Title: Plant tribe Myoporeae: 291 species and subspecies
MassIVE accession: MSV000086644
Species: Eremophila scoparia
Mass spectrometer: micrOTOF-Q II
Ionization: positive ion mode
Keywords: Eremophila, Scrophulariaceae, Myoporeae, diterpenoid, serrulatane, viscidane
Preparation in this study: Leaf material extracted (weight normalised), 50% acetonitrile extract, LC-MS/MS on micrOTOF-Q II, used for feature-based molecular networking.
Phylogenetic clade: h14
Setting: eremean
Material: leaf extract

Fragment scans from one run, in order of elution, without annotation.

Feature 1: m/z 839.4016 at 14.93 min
821.409:999 389.199:613 822.422:576 407.202:303 311.161:241 329.170:198 315.111:188 390.199:178 273.119:161 313.178:142 433.226:109 431.217:108 823.403:102 803.442:93 684.355:92 295.172:88 449.228:84 408.268:74 822.588:74 373.215:71 355.184:70 347.174:68

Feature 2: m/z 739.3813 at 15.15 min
389.195:999 407.210:698 331.190:332 390.201:211 315.120:198 332.193:189 408.210:144 313.176:131 273.111:110 311.163:96 329.170:92 333.199:91 333.140:89 371.183:85 391.211:77 347.194:74 334.146:73 299.118:71 311.223:71 349.195:66 314.169:62 373.208:59

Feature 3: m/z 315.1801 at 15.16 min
159.081:999 213.126:639 269.191:468 145.065:382 199.109:188 185.099:179 270.200:154 187.076:152 201.125:147 187.108:143 161.094:134 173.094:133 173.055:127 171.082:114 131.084:112 160.087:89 227.138:88 215.144:86 83.086:76 161.069:71 255.170:71 173.144:69

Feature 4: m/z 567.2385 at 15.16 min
177.056:999 355.189:526 295.165:507 313.177:350 191.071:265 95.087:250 225.132:244 109.103:216 373.198:195 123.115:150 211.109:139 314.182:134 356.188:126 178.054:113 217.084:108 374.185:106 257.119:103 296.187:103 229.085:95 253.177:95 271.163:90 203.076:87

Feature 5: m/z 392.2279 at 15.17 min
269.190:999 213.128:606 376.264:420 159.082:297 241.124:262 187.072:208 214.129:169 199.112:158 270.192:158 109.100:135 377.263:123 171.080:102 173.097:95 259.133:91 297.184:88 185.095:69 255.133:68 225.144:62 145.067:60 201.093:55 183.115:51 227.149:50

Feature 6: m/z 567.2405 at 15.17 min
177.054:999 355.192:458 295.170:411 225.124:332 313.178:314 109.102:270 191.072:270 373.195:262 205.086:243 178.061:188 356.186:172 203.072:148 257.115:148 374.198:118 267.180:115 296.171:113 95.087:111 145.027:102 245.121:99 253.163:91 271.130:78 239.106:76

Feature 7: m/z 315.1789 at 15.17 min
159.080:999 213.128:988 269.188:841 187.074:395 214.130:325 199.112:314 270.195:304 241.117:237 171.080:205 227.141:192 185.094:176 173.099:175 145.065:167 201.129:122 131.086:119 161.110:118 297.191:109 229.127:107 241.186:101 173.063:98 69.071:93 172.078:90

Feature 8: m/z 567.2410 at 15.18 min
177.056:999 295.169:404 355.188:358 373.201:312 109.101:291 313.180:276 191.071:212 225.131:195 296.171:156 95.087:140 356.193:137 205.084:131 267.171:120 203.071:114 123.120:106 374.208:104 243.104:84 189.079:75 217.084:64 183.081:64 178.061:63 110.098:60

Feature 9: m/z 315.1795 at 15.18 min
269.189:999 213.129:825 159.082:653 199.109:437 171.081:299 187.077:188 187.109:187 270.196:166 69.070:160 173.093:153 185.096:151 160.084:143 214.132:139 227.141:128 161.093:122 145.064:117 241.121:116 201.132:91 109.100:87 95.085:82 141.066:77 172.099:77

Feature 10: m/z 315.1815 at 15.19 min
213.127:999 269.190:989 159.082:577 199.112:486 171.080:280 214.130:215 145.065:208 187.109:207 270.195:202 187.075:190 185.097:174 227.145:124 69.069:110 201.127:105 161.100:102 173.094:100 177.091:100 109.103:99 205.084:96 172.085:95 200.120:93 173.067:90

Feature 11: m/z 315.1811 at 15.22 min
269.191:999 213.128:929 159.081:462 199.113:219 171.081:175 187.078:161 185.096:156 270.196:132 241.127:118 227.145:110 109.100:107 214.134:100 297.189:98 172.087:94 187.108:83 145.065:79 173.095:78 131.086:65 143.082:65 242.134:65 161.099:57 200.127:51

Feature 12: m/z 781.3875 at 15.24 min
763.402:999 373.202:502 313.177:410 391.205:309 764.414:299 331.183:298 295.171:218 374.198:156 317.136:120 349.191:112 257.117:105 355.187:95 746.402:81 765.401:74 269.198:71 332.190:66 685.367:65 389.199:63 765.515:63 258.117:62 745.414:62 350.253:60
